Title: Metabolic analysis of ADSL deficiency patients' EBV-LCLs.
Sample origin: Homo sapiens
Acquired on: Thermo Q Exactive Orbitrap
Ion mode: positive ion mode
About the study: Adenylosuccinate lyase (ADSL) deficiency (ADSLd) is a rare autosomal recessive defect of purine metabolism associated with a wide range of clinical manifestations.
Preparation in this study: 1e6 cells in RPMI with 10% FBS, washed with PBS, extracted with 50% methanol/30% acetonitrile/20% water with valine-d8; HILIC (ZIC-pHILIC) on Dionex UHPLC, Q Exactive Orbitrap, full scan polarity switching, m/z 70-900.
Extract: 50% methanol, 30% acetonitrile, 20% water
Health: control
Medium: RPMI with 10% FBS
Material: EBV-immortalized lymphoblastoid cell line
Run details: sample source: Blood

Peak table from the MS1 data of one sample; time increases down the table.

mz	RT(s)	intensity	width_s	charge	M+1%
235.913	510	4.2e5	130	-	-
132.066	510	2.4e5	23	-	-
117.066	510	1.9e5	71	-	-
309.204	510	1.2e5	65	-	-
212.066	510	1.1e5	22	-	-
188.128	510	9.1e4	109	-	-
155.118	510	8.5e4	37	-	-
115.075	511	8.6e4	23	-	-
261.160	513	8.7e4	47	-	-
318.900	513	8.4e4	46	-	-
206.114	514	2.0e5	18	-	-
212.081	514	9.2e4	22	-	-
275.135	514	9.0e4	18	-	-
212.033	514	9.0e4	58	-	-
159.076	516	2.2e5	22	-	-
180.087	516	2.1e5	20	-	-
179.107	516	7.9e4	46	-	-
295.166	518	1.5e5	107	-	-
274.910	518	1.2e5	76	-	-
344.091	518	8.9e4	16	-	-
225.148	518	8.7e4	51	-	-
233.915	519	4.4e5	151	-	-
90.055	519	3.1e5	19	-	-
296.051	519	1.1e5	32	-	-
105.954	519	9.9e4	108	-	-
187.999	519	9.8e4	33	-	-
259.092	519	8.7e4	15	-	-
168.946	520	3.3e5	83	-	-
234.918	520	3.1e5	81	-	-
256.059	520	1.3e5	77	-	-
172.133	520	9.4e4	88	-	-
131.118	520	8.8e4	69	-	-
335.157	522	1.5e5	101	-	-
226.068	522	1.5e5	99	-	-
240.108	524	2.0e5	15	-	-
185.056	524	1.4e5	14	-	-
89.071	524	1.1e5	62	-	-
245.063	524	1.1e5	13	-	-
159.157	524	1.1e5	27	-	-
360.047	524	1.1e5	57	-	-
111.067	525	3.6e5	139	-	-
296.918	525	8.1e4	49	-	-
105.042	527	3.2e5	66	-	-
263.074	527	1.5e5	30	-	-
251.164	527	8.0e4	15	-	-
174.113	528	1.3e5	101	-	-
172.110	529	1.1e5	95	-	-
158.154	530	9.3e5	35	-	-
151.032	530	1.5e5	98	-	-
142.117	530	9.0e4	19	-	-
328.160	530	8.5e4	16	-	-
125.090	532	6.0e5	131	-	-
144.928	532	1.8e5	88	-	-
332.005	532	1.7e5	134	-	-
225.123	532	1.0e5	107	-	-
113.071	532	1.0e5	23	-	-
196.097	532	9.3e4	60	-	-
130.086	533	3.0e5	130	-	-
139.050	533	1.9e5	70	-	-
190.050	533	1.1e5	78	-	-
115.095	533	8.7e4	43	-	-
237.911	534	8.9e4	52	-	-
126.055	535	4.0e5	34	-	-
172.097	535	2.3e5	139	-	-
304.300	535	1.5e5	166	-	-
152.071	535	1.4e5	119	-	-
212.128	537	1.8e5	5	-	-
168.077	537	1.8e5	18	-	-
217.118	537	1.2e5	21	-	-
158.096	537	1.0e5	19	-	-
218.110	537	8.2e4	30	-	-
338.160	537	8.1e4	8	-	-
231.143	538	1.0e5	13	-	-
232.118	538	9.6e4	115	-	-
204.022	539	1.3e5	13	-	-
210.170	539	1.3e5	105	-	-
275.258	539	8.4e4	25	-	-
164.029	540	8.4e5	13	-	-
385.129	540	4.5e5	18	1	17
212.085	540	3.7e5	57	-	-
305.069	540	2.6e5	10	-	-
204.087	540	2.0e5	73	-	-
432.068	540	1.1e5	47	-	-
159.996	540	9.0e4	13	-	-
171.107	540	8.8e4	40	-	-
101.068	540	8.3e4	14	-	-
121.069	542	8.3e5	15	1	12
375.117	542	2.6e5	11	-	-
98.984	542	2.5e5	11	-	-
269.994	542	1.6e5	15	-	-
103.058	542	1.3e5	18	-	-
244.079	542	9.8e4	11	-	-
327.051	542	9.1e4	6	-	-
210.113	542	9.0e4	72	-	-
84.044	543	1.0e5	19	-	-
183.113	543	9.0e4	40	-	-
130.123	543	8.7e4	25	-	-
234.065	543	8.6e4	10	-	-
311.026	544	2.4e5	11	-	-
274.092	544	1.4e5	15	-	-
